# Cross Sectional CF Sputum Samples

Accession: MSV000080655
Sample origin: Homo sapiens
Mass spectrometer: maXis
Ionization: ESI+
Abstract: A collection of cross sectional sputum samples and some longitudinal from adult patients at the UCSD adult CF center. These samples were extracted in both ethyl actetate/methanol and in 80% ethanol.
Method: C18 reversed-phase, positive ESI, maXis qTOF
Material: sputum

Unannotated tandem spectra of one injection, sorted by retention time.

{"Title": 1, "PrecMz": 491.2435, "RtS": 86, "mass_to_charge": [116.093, 119.022, 155.101, 220.118, 223.071, 289.143, 297.160, 336.136, 354.700, 439.235, 440.212, 468.266, 476.197, 479.232], "ab": [361, 357, 357, 400, 428, 500, 519, 557, 404, 423, 357, 999, 366, 409]}

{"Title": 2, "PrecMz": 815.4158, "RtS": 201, "mass_to_charge": [126.052, 283.177, 339.897, 366.139, 404.181, 415.232, 428.311, 458.165, 470.186, 654.845, 710.906, 778.849, 812.462, 815.415], "ab": [145, 141, 189, 159, 141, 163, 161, 141, 143, 148, 156, 148, 182, 999]}

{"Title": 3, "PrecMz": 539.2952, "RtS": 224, "mass_to_charge": [84.079, 86.097, 102.053, 110.071, 120.083, 129.102, 132.098, 173.125, 181.063, 197.127, 199.179, 233.163, 257.141, 263.137], "ab": [465, 999, 524, 740, 758, 546, 620, 364, 371, 384, 411, 580, 404, 554]}

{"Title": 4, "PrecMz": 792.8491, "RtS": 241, "mass_to_charge": [168.216, 187.108, 229.155, 230.156, 263.140, 433.937, 444.201, 474.256, 516.283, 560.245, 565.325, 566.242, 699.250, 790.438], "ab": [72, 76, 999, 170, 160, 74, 79, 94, 124, 146, 72, 73, 78, 126]}

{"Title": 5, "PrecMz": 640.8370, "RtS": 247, "mass_to_charge": [86.098, 120.079, 129.100, 132.103, 136.076, 173.127, 182.078, 263.138, 264.141, 323.168, 369.135, 488.225, 585.299, 598.059], "ab": [109, 139, 145, 105, 135, 186, 134, 999, 215, 205, 112, 110, 186, 117]}

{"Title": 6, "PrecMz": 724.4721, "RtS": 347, "mass_to_charge": [69.063, 203.104, 239.008, 304.859, 310.764, 315.164, 356.154, 400.234, 414.275, 437.193, 437.243, 438.195, 439.199, 505.834], "ab": [157, 161, 150, 152, 166, 159, 145, 175, 148, 999, 215, 390, 208, 171]}

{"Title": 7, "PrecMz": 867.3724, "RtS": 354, "mass_to_charge": [86.110, 102.071, 187.147, 197.118, 202.083, 215.134, 255.120, 259.102, 437.194, 438.199, 453.167, 454.169, 455.167, 812.454], "ab": [47, 45, 108, 46, 66, 55, 51, 48, 173, 45, 999, 215, 78, 75]}

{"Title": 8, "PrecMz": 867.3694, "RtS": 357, "mass_to_charge": [123.024, 202.086, 202.138, 286.065, 304.187, 437.187, 438.183, 453.167, 454.169, 455.168, 456.165, 571.073, 726.393, 857.401], "ab": [25, 38, 28, 30, 25, 114, 26, 999, 329, 88, 46, 24, 25, 25]}

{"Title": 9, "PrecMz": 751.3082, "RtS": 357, "mass_to_charge": [120.082, 200.134, 215.147, 243.128, 249.170, 258.183, 338.210, 351.935, 353.185, 354.135, 430.267, 437.193, 438.196, 439.197], "ab": [85, 128, 92, 86, 92, 90, 92, 94, 90, 87, 92, 999, 331, 105]}

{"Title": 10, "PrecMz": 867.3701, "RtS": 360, "mass_to_charge": [125.030, 201.125, 212.258, 437.190, 438.201, 453.166, 454.168, 455.168, 456.168, 491.289], "ab": [22, 21, 24, 95, 69, 999, 242, 107, 24, 33]}

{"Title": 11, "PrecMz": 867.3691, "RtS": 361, "mass_to_charge": [437.189, 453.166, 454.169, 455.166, 456.171], "ab": [70, 999, 293, 162, 38]}

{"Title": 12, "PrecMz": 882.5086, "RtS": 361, "mass_to_charge": [184.074, 185.077, 285.235, 304.922, 350.009, 360.931, 424.243, 437.193, 438.196, 451.287, 468.305, 469.316, 471.225, 641.272], "ab": [942, 443, 156, 147, 156, 131, 131, 375, 251, 140, 999, 350, 133, 136]}

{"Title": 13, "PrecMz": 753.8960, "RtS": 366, "mass_to_charge": [120.066, 136.078, 215.137, 249.154, 265.116, 337.103, 343.191, 374.224, 413.931, 437.193, 437.273, 438.196, 439.206, 560.311], "ab": [74, 101, 66, 63, 179, 107, 49, 49, 62, 999, 58, 377, 84, 64]}

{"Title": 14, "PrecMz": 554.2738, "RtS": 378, "mass_to_charge": [140.069, 141.071, 143.936, 198.985, 213.088, 216.125, 216.991, 227.127, 303.078, 350.918, 413.297, 437.193, 438.203, 501.203], "ab": [999, 157, 106, 118, 110, 103, 142, 113, 99, 101, 106, 132, 284, 97]}

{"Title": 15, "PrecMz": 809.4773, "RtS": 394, "mass_to_charge": [98.986, 104.104, 118.990, 159.102, 184.072, 287.010, 297.001, 395.273, 396.279, 437.190, 438.198, 483.249, 519.326, 606.533], "ab": [66, 62, 62, 65, 173, 63, 63, 425, 202, 999, 349, 71, 86, 63]}

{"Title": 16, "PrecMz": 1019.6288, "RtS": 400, "mass_to_charge": [184.073, 185.076, 459.248, 496.337, 497.341, 498.345, 518.164, 518.318, 519.321, 520.331, 568.256, 568.342, 569.275, 1014.654], "ab": [481, 53, 37, 999, 313, 69, 35, 51, 70, 44, 134, 46, 34, 34]}

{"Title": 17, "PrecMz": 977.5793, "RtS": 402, "mass_to_charge": [104.105, 146.985, 340.293, 436.280, 437.280, 454.295, 478.316, 496.337, 497.342, 498.341, 518.254, 518.318, 519.319, 736.009], "ab": [103, 102, 113, 338, 106, 145, 105, 999, 263, 109, 92, 444, 107, 96]}

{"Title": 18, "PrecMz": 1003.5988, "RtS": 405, "mass_to_charge": [104.108, 184.074, 339.289, 340.301, 341.300, 480.304, 496.340, 497.347, 518.317, 519.323, 521.331, 522.354, 523.351, 544.344], "ab": [256, 369, 879, 164, 168, 532, 592, 332, 999, 356, 170, 795, 473, 292]}

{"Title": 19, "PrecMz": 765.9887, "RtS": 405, "mass_to_charge": [104.107, 177.107, 184.071, 425.166, 459.252, 460.261, 496.335, 498.392, 518.322, 519.322, 520.330, 522.351, 544.344, 762.989], "ab": [170, 125, 397, 121, 143, 147, 542, 119, 999, 602, 203, 526, 137, 129]}

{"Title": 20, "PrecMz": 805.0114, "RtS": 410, "mass_to_charge": [120.079, 134.999, 137.000, 184.072, 361.267, 437.090, 496.343, 518.318, 522.355, 533.331, 537.395, 543.551, 544.336, 545.341], "ab": [140, 127, 145, 196, 134, 129, 154, 261, 368, 170, 212, 134, 999, 346]}

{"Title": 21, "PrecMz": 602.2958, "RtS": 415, "mass_to_charge": [62.911, 86.095, 104.108, 123.132, 146.980, 286.035, 337.107, 339.288, 344.993, 485.262, 486.268, 501.254, 544.340, 545.343], "ab": [171, 156, 150, 145, 272, 139, 139, 188, 141, 999, 158, 148, 755, 160]}

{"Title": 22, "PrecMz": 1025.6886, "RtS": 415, "mass_to_charge": [104.108, 142.134, 184.071, 485.278, 504.262, 504.345, 504.438, 522.355, 544.335, 545.338, 546.339, 547.279, 595.348, 1023.658], "ab": [107, 66, 59, 126, 63, 140, 68, 151, 999, 302, 103, 63, 72, 66]}

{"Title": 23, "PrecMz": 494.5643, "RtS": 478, "mass_to_charge": [97.063, 104.102, 138.905, 140.067, 155.007, 184.076, 203.994, 243.292, 267.198, 320.330, 377.264, 406.791, 440.321, 494.562], "ab": [115, 124, 111, 263, 120, 227, 118, 154, 143, 171, 184, 128, 109, 999]}

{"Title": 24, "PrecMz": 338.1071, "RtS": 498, "mass_to_charge": [93.065, 113.059, 152.108, 195.087, 196.085, 224.127, 224.158, 225.130, 254.146, 257.022, 336.173, 336.251, 336.336, 338.111], "ab": [62, 62, 66, 59, 59, 776, 121, 303, 61, 58, 58, 999, 62, 97]}

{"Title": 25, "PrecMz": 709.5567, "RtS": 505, "mass_to_charge": [86.097, 184.073, 218.164, 349.212, 349.304, 351.221, 353.264, 354.266, 379.280, 380.282, 381.280, 429.319, 528.478, 707.581], "ab": [87, 999, 54, 179, 57, 62, 832, 295, 931, 258, 116, 54, 70, 54]}

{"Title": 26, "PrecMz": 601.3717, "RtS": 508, "mass_to_charge": [104.122, 163.110, 185.011, 231.127, 238.879, 259.079, 267.122, 268.120, 323.186, 324.182, 349.216, 415.172, 434.322, 528.297], "ab": [108, 309, 92, 141, 117, 94, 414, 138, 999, 199, 100, 140, 97, 180]}

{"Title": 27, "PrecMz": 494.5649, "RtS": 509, "mass_to_charge": [134.036, 183.057, 184.071, 239.279, 243.288, 250.873, 307.108, 340.352, 363.172, 364.171, 379.292, 429.298, 492.057, 494.565], "ab": [67, 75, 118, 94, 74, 70, 193, 70, 123, 82, 79, 76, 68, 999]}

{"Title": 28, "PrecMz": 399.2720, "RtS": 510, "mass_to_charge": [68.082, 101.058, 117.063, 124.972, 125.062, 153.054, 154.054, 177.125, 195.065, 200.111, 206.900, 295.174, 357.288, 363.318], "ab": [109, 116, 93, 124, 140, 999, 134, 89, 105, 91, 97, 118, 93, 95]}

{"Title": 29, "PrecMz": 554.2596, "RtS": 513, "mass_to_charge": [89.062, 120.091, 135.079, 160.032, 191.183, 224.142, 259.082, 265.210, 303.127, 348.179, 419.183, 421.182, 552.258, 554.260], "ab": [96, 76, 83, 79, 91, 79, 90, 79, 82, 111, 258, 146, 83, 999]}

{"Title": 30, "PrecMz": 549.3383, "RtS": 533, "mass_to_charge": [115.080, 117.076, 225.074, 226.081, 304.155, 377.192, 407.217, 437.217, 438.217, 445.328, 489.315, 490.320, 546.364, 549.339], "ab": [91, 110, 298, 131, 123, 160, 98, 98, 153, 89, 436, 135, 97, 999]}

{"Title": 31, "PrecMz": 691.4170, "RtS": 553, "mass_to_charge": [113.131, 184.072, 186.072, 263.238, 302.985, 365.208, 377.249, 392.258, 400.816, 437.232, 445.191, 583.948, 689.415, 691.418], "ab": [143, 666, 137, 124, 135, 118, 143, 118, 131, 154, 118, 120, 131, 999]}

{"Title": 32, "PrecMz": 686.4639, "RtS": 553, "mass_to_charge": [149.057, 153.119, 184.074, 219.168, 279.122, 280.126, 335.188, 336.186, 352.249, 390.692, 445.191, 446.190, 501.242, 686.468], "ab": [209, 161, 581, 243, 999, 174, 187, 151, 185, 168, 521, 437, 202, 151]}

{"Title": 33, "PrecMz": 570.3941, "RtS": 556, "mass_to_charge": [107.086, 161.092, 167.071, 195.129, 205.085, 246.148, 251.093, 252.086, 253.098, 269.099, 284.289, 362.739, 527.339, 528.396], "ab": [139, 146, 135, 150, 534, 169, 999, 171, 160, 509, 132, 128, 137, 155]}

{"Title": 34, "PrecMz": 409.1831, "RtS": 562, "mass_to_charge": [53.035, 55.897, 89.045, 116.051, 118.050, 128.146, 162.037, 172.115, 174.107, 184.071, 204.085, 206.080, 213.018, 227.038], "ab": [122, 107, 100, 834, 207, 446, 198, 999, 166, 257, 433, 182, 122, 100]}

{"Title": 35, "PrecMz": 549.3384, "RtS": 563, "mass_to_charge": [139.077, 140.096, 165.091, 167.068, 185.080, 207.067, 225.075, 246.107, 305.134, 437.218, 489.321, 491.334, 546.378, 549.341], "ab": [649, 164, 150, 362, 877, 210, 544, 158, 174, 239, 273, 224, 267, 999]}

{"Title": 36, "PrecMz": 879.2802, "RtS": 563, "mass_to_charge": [184.072, 306.983, 471.105, 471.236, 472.107, 473.105, 474.099, 475.097, 527.303, 581.235, 603.536, 725.655, 819.606, 839.764], "ab": [307, 95, 999, 75, 166, 447, 108, 109, 142, 62, 84, 53, 61, 56]}

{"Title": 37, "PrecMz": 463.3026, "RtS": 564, "mass_to_charge": [110.065, 154.061, 191.896, 211.047, 242.253, 243.107, 281.168, 292.693, 294.335, 336.261, 344.185, 351.176, 352.176, 463.304], "ab": [101, 95, 101, 117, 95, 117, 95, 95, 117, 108, 122, 353, 95, 999]}

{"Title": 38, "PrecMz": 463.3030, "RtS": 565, "mass_to_charge": [116.057, 120.003, 141.053, 142.057, 181.050, 191.101, 225.065, 256.255, 266.205, 277.112, 277.155, 351.176, 352.331, 463.303], "ab": [107, 122, 218, 92, 110, 113, 102, 98, 93, 107, 92, 208, 98, 999]}

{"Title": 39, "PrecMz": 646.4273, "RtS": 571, "mass_to_charge": [223.095, 234.151, 262.146, 281.997, 283.111, 302.141, 320.146, 346.171, 534.292, 584.393, 586.402, 587.423, 644.413, 646.424], "ab": [258, 265, 196, 182, 309, 220, 320, 169, 265, 380, 336, 180, 897, 999]}

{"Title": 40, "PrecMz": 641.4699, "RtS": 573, "mass_to_charge": [234.148, 256.130, 262.139, 263.139, 278.140, 280.154, 280.192, 292.160, 302.134, 320.145, 321.154, 376.206, 477.315, 584.398], "ab": [548, 290, 182, 177, 189, 547, 175, 224, 256, 999, 232, 244, 210, 246]}

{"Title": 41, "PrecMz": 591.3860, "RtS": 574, "mass_to_charge": [85.098, 92.912, 133.064, 254.074, 255.127, 289.150, 310.309, 367.135, 477.331, 479.264, 525.198, 588.543, 589.543, 591.386], "ab": [108, 101, 115, 112, 127, 108, 110, 298, 110, 449, 107, 177, 103, 999]}

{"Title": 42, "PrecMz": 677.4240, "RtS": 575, "mass_to_charge": [186.078, 210.113, 279.091, 297.097, 417.288, 505.266, 506.276, 558.371, 565.289, 614.639, 617.398, 618.400, 675.473, 677.426], "ab": [149, 164, 324, 203, 146, 196, 230, 189, 166, 146, 580, 306, 164, 999]}

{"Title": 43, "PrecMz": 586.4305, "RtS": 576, "mass_to_charge": [163.073, 181.049, 181.087, 182.052, 184.889, 197.080, 207.067, 209.078, 225.071, 235.059, 236.066, 253.071, 279.178, 584.393], "ab": [541, 958, 265, 233, 301, 238, 566, 353, 251, 281, 340, 999, 276, 385]}

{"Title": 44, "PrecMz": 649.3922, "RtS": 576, "mass_to_charge": [223.096, 244.136, 262.142, 280.154, 284.147, 478.274, 568.417, 586.403, 587.409, 589.367, 590.401, 646.429, 647.429, 649.391], "ab": [945, 164, 242, 255, 259, 191, 164, 335, 243, 169, 284, 999, 779, 316]}

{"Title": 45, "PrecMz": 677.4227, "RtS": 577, "mass_to_charge": [103.885, 133.082, 152.002, 176.787, 184.075, 217.085, 237.107, 305.173, 370.898, 479.317, 569.422, 617.397, 675.445, 677.424], "ab": [152, 226, 146, 131, 142, 196, 133, 131, 138, 140, 144, 471, 277, 999]}

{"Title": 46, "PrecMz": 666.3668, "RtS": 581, "mass_to_charge": [215.147, 241.188, 271.203, 279.116, 280.117, 335.175, 433.148, 509.183, 510.182, 511.176, 565.249, 621.309, 622.308, 645.292], "ab": [178, 116, 147, 229, 123, 184, 125, 332, 124, 125, 399, 999, 375, 164]}

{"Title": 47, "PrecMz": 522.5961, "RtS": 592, "mass_to_charge": [111.080, 124.085, 134.999, 147.082, 184.074, 240.273, 268.293, 270.313, 282.315, 326.271, 497.828, 520.577, 520.632, 522.597], "ab": [111, 141, 127, 119, 195, 113, 222, 278, 109, 109, 113, 471, 133, 999]}

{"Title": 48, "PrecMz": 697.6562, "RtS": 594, "mass_to_charge": [89.059, 90.048, 124.083, 125.002, 184.074, 185.071, 268.816, 287.091, 323.112, 359.241, 360.322, 361.327, 368.990, 465.336], "ab": [117, 62, 63, 80, 884, 81, 79, 70, 250, 70, 999, 240, 66, 91]}

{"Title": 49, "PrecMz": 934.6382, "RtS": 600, "mass_to_charge": [415.173, 471.239, 472.250, 527.300, 528.305, 581.232, 582.238, 637.299, 638.298, 693.360, 694.360, 731.416, 749.423, 750.415], "ab": [531, 655, 210, 999, 247, 501, 322, 651, 226, 583, 284, 265, 635, 399]}

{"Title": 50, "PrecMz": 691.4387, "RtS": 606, "mass_to_charge": [205.086, 223.097, 251.091, 252.096, 269.101, 325.164, 519.294, 579.306, 629.456, 631.423, 632.445, 688.472, 689.479, 691.439], "ab": [80, 109, 395, 96, 117, 121, 89, 77, 68, 120, 74, 283, 70, 999]}

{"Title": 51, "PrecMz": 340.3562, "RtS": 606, "mass_to_charge": [88.076, 129.140, 148.084, 206.169, 212.236, 214.211, 221.104, 233.223, 256.264, 261.182, 283.263, 296.141, 338.108, 340.356], "ab": [225, 96, 69, 79, 86, 90, 86, 80, 94, 75, 74, 74, 75, 999]}

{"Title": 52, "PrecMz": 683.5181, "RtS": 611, "mass_to_charge": [187.070, 205.082, 233.083, 244.132, 251.090, 269.103, 270.106, 280.152, 281.157, 290.143, 308.151, 309.151, 325.163, 382.229], "ab": [103, 177, 128, 140, 588, 805, 216, 115, 101, 185, 999, 168, 376, 116]}

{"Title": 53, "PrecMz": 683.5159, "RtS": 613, "mass_to_charge": [177.088, 205.086, 223.096, 233.082, 251.091, 252.089, 262.139, 269.101, 288.125, 308.149, 325.165, 519.383, 626.439, 645.540], "ab": [291, 260, 129, 201, 646, 267, 152, 415, 237, 999, 226, 149, 159, 131]}

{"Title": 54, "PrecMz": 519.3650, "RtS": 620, "mass_to_charge": [104.009, 109.066, 182.051, 183.055, 277.103, 295.115, 407.239, 408.242, 408.317, 408.445, 409.242, 415.247, 499.271, 519.365], "ab": [30, 31, 34, 73, 27, 92, 365, 146, 35, 28, 34, 27, 27, 999]}

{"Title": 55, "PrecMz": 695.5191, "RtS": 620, "mass_to_charge": [228.135, 246.144, 256.135, 257.131, 274.144, 284.130, 302.136, 320.148, 321.152, 338.157, 376.217, 394.217, 395.227, 506.342], "ab": [63, 81, 165, 80, 120, 72, 110, 999, 186, 54, 114, 94, 68, 75]}

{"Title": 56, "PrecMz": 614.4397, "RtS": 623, "mass_to_charge": [75.921, 82.954, 115.074, 147.009, 167.043, 177.118, 206.889, 225.188, 355.075, 431.849, 502.315, 503.306, 612.034, 614.438], "ab": [55, 54, 54, 74, 57, 56, 58, 70, 69, 56, 515, 63, 67, 999]}

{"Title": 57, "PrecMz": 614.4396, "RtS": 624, "mass_to_charge": [115.089, 226.942, 231.865, 233.199, 242.846, 277.125, 390.186, 428.234, 446.251, 502.314, 503.322, 504.320, 558.400, 614.438], "ab": [49, 61, 49, 50, 54, 48, 104, 53, 51, 521, 171, 48, 47, 999]}

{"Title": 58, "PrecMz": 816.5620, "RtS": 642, "mass_to_charge": [184.075, 277.108, 283.117, 305.104, 320.146, 323.114, 379.177, 453.238, 591.489, 759.499, 760.511, 813.561, 814.554, 816.563], "ab": [701, 246, 376, 317, 185, 999, 262, 221, 189, 321, 240, 329, 217, 895]}

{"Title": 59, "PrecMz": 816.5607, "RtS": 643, "mass_to_charge": [108.010, 170.976, 184.076, 198.031, 307.111, 323.115, 324.150, 379.171, 398.191, 453.246, 592.609, 703.441, 760.491, 816.560], "ab": [177, 158, 551, 175, 202, 500, 165, 308, 172, 218, 156, 163, 209, 999]}

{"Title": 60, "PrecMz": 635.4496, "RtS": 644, "mass_to_charge": [147.017, 176.060, 206.897, 242.850, 275.200, 334.830, 458.157, 521.308, 522.322, 523.324, 532.949, 591.443, 633.435, 635.451], "ab": [204, 185, 236, 149, 157, 136, 138, 387, 274, 268, 134, 134, 470, 999]}

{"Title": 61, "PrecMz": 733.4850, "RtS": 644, "mass_to_charge": [134.024, 176.104, 184.071, 184.100, 226.949, 239.094, 327.120, 354.159, 417.337, 561.344, 621.385, 699.506, 730.508, 733.487], "ab": [151, 130, 707, 141, 130, 158, 135, 187, 139, 133, 205, 145, 131, 999]}

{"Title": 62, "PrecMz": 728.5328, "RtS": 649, "mass_to_charge": [207.102, 211.064, 215.074, 217.089, 239.094, 279.085, 280.094, 297.096, 298.101, 353.160, 354.160, 361.277, 409.217, 543.493], "ab": [154, 181, 135, 267, 194, 470, 150, 999, 341, 530, 171, 132, 209, 148]}

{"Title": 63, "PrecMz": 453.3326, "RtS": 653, "mass_to_charge": [80.949, 90.977, 104.011, 167.104, 168.041, 184.891, 186.917, 187.035, 188.039, 189.032, 219.211, 233.026, 288.958, 380.175], "ab": [112, 155, 215, 135, 95, 97, 120, 999, 225, 126, 97, 108, 106, 95]}

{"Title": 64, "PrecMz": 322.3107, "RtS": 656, "mass_to_charge": [67.095, 97.052, 98.060, 110.063, 126.099, 138.084, 153.105, 166.122, 185.888, 186.893, 200.103, 264.230, 320.164, 322.312], "ab": [93, 107, 109, 113, 105, 136, 142, 88, 99, 105, 109, 97, 130, 999]}

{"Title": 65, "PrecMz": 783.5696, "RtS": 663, "mass_to_charge": [86.097, 132.984, 146.982, 155.954, 181.090, 184.072, 233.027, 301.030, 352.897, 361.276, 363.899, 578.521, 723.500, 725.566], "ab": [139, 129, 999, 148, 140, 433, 248, 146, 137, 135, 137, 187, 131, 189]}

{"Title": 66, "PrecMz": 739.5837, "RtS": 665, "mass_to_charge": [205.087, 215.068, 223.096, 251.093, 252.092, 269.100, 269.149, 270.105, 306.134, 308.147, 309.152, 326.159, 381.218, 684.494], "ab": [89, 76, 73, 414, 104, 999, 80, 160, 85, 337, 164, 88, 67, 70]}

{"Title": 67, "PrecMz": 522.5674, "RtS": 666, "mass_to_charge": [80.946, 83.088, 162.045, 176.067, 215.128, 220.951, 226.950, 252.871, 254.055, 285.065, 295.906, 297.142, 520.588, 522.564], "ab": [132, 132, 112, 106, 104, 108, 106, 199, 121, 108, 125, 121, 263, 999]}

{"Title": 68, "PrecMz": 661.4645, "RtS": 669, "mass_to_charge": [87.046, 87.985, 180.080, 184.885, 197.076, 225.080, 312.953, 352.239, 395.099, 549.334, 602.435, 658.505, 659.385, 661.467], "ab": [118, 101, 115, 103, 106, 169, 107, 98, 106, 224, 103, 165, 141, 999]}

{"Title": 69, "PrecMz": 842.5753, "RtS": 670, "mass_to_charge": [80.946, 166.094, 280.209, 282.119, 332.191, 336.185, 346.163, 364.169, 365.171, 365.262, 482.868, 782.571, 783.567, 842.583], "ab": [91, 141, 105, 95, 91, 102, 96, 264, 126, 94, 94, 140, 113, 999]}

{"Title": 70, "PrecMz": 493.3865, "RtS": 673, "mass_to_charge": [90.976, 104.010, 171.010, 174.016, 176.069, 184.886, 196.011, 200.861, 269.138, 369.905, 381.261, 382.268, 394.360, 493.388], "ab": [219, 204, 179, 166, 172, 288, 197, 207, 529, 210, 999, 244, 185, 642]}

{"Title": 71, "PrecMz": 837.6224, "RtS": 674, "mass_to_charge": [110.072, 216.919, 226.950, 263.079, 328.157, 331.178, 346.165, 347.159, 364.177, 365.176, 477.306, 661.465, 707.505, 782.554], "ab": [149, 208, 181, 153, 374, 160, 639, 276, 999, 147, 174, 177, 177, 160]}

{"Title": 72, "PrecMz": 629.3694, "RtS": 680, "mass_to_charge": [161.969, 171.111, 183.937, 206.894, 209.968, 216.925, 226.954, 246.978, 265.252, 298.971, 410.199, 433.192, 497.268, 629.375], "ab": [203, 226, 195, 195, 189, 212, 220, 192, 172, 220, 181, 186, 229, 999]}

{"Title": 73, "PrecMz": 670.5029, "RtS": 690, "mass_to_charge": [118.083, 133.085, 226.954, 233.014, 239.087, 276.122, 277.130, 446.252, 448.296, 485.334, 558.376, 559.380, 560.381, 670.500], "ab": [22, 22, 33, 23, 29, 41, 34, 89, 23, 22, 240, 93, 25, 999]}

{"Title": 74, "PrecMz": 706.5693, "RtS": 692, "mass_to_charge": [104.106, 154.100, 184.074, 185.073, 190.017, 216.922, 218.925, 297.111, 357.132, 368.964, 402.936, 444.172, 482.273, 704.572], "ab": [155, 175, 999, 158, 182, 292, 144, 160, 144, 151, 146, 149, 200, 182]}

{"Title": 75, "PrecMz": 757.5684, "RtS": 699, "mass_to_charge": [162.996, 184.073, 191.063, 193.088, 216.916, 226.951, 288.944, 297.098, 336.156, 340.353, 356.073, 377.247, 754.529, 757.572], "ab": [113, 999, 95, 101, 101, 135, 105, 110, 99, 113, 98, 101, 98, 194]}

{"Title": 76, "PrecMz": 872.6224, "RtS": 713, "mass_to_charge": [218.946, 226.951, 259.095, 276.146, 305.104, 323.109, 324.118, 332.850, 389.223, 397.183, 483.888, 812.594, 815.549, 872.614], "ab": [244, 381, 263, 244, 281, 999, 355, 244, 296, 470, 244, 281, 292, 540]}

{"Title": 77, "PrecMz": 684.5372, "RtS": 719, "mass_to_charge": [176.064, 206.137, 216.920, 226.949, 239.055, 257.062, 269.138, 295.112, 313.127, 314.131, 337.193, 412.862, 425.249, 481.315], "ab": [196, 193, 233, 191, 999, 260, 204, 262, 501, 265, 199, 289, 596, 185]}

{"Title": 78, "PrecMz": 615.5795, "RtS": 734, "mass_to_charge": [138.906, 179.957, 190.020, 193.021, 216.924, 218.921, 240.102, 241.087, 287.006, 355.067, 357.070, 363.050, 374.068, 615.578], "ab": [126, 136, 132, 138, 312, 142, 128, 155, 184, 180, 144, 151, 128, 999]}

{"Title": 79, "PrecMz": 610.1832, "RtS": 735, "mass_to_charge": [149.045, 167.055, 221.083, 239.095, 240.094, 281.053, 285.010, 286.013, 299.061, 300.063, 355.069, 356.071, 357.066, 418.990], "ab": [236, 136, 169, 418, 230, 134, 238, 149, 452, 160, 999, 331, 233, 234]}

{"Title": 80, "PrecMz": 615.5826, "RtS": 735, "mass_to_charge": [149.044, 216.921, 226.950, 240.097, 241.095, 287.010, 288.007, 299.064, 301.061, 356.065, 357.065, 358.064, 419.028, 615.576], "ab": [263, 240, 196, 296, 215, 200, 254, 257, 177, 595, 248, 254, 187, 999]}

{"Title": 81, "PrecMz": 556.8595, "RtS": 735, "mass_to_charge": [91.986, 131.081, 158.965, 167.012, 198.064, 206.893, 213.097, 216.924, 218.915, 226.957, 255.184, 282.272, 299.300, 508.549], "ab": [591, 591, 842, 504, 513, 530, 565, 999, 513, 530, 625, 617, 895, 851]}

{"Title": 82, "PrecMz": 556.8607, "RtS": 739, "mass_to_charge": [82.945, 87.976, 160.039, 162.054, 216.923, 216.953, 218.924, 226.951, 230.043, 254.058, 254.250, 255.003, 282.280, 296.905], "ab": [557, 999, 534, 442, 701, 625, 503, 991, 442, 465, 480, 450, 801, 450]}

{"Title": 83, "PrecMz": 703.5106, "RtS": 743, "mass_to_charge": [133.064, 133.084, 184.072, 216.922, 218.929, 226.948, 233.229, 253.072, 339.285, 479.267, 591.387, 592.387, 647.443, 703.510], "ab": [25, 32, 107, 29, 30, 27, 29, 44, 33, 40, 181, 102, 33, 999]}

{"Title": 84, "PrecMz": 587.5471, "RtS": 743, "mass_to_charge": [134.019, 135.013, 154.972, 158.966, 163.096, 176.063, 216.920, 226.947, 233.016, 305.938, 314.874, 411.198, 459.320, 587.547], "ab": [84, 90, 81, 81, 86, 85, 237, 100, 92, 85, 85, 82, 119, 999]}

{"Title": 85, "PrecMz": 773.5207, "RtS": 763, "mass_to_charge": [109.077, 110.050, 110.070, 111.071, 112.088, 113.065, 135.006, 166.916, 184.070, 217.075, 226.948, 498.723, 510.880, 551.322], "ab": [207, 105, 999, 224, 177, 156, 87, 86, 617, 83, 184, 88, 86, 90]}

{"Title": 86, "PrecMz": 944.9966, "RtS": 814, "mass_to_charge": [204.085, 211.070, 220.930, 226.870, 234.999, 312.762, 366.166, 501.236, 502.759, 777.519, 795.218, 805.854, 815.431, 944.993], "ab": [666, 666, 735, 638, 999, 638, 694, 708, 666, 832, 777, 902, 763, 638]}
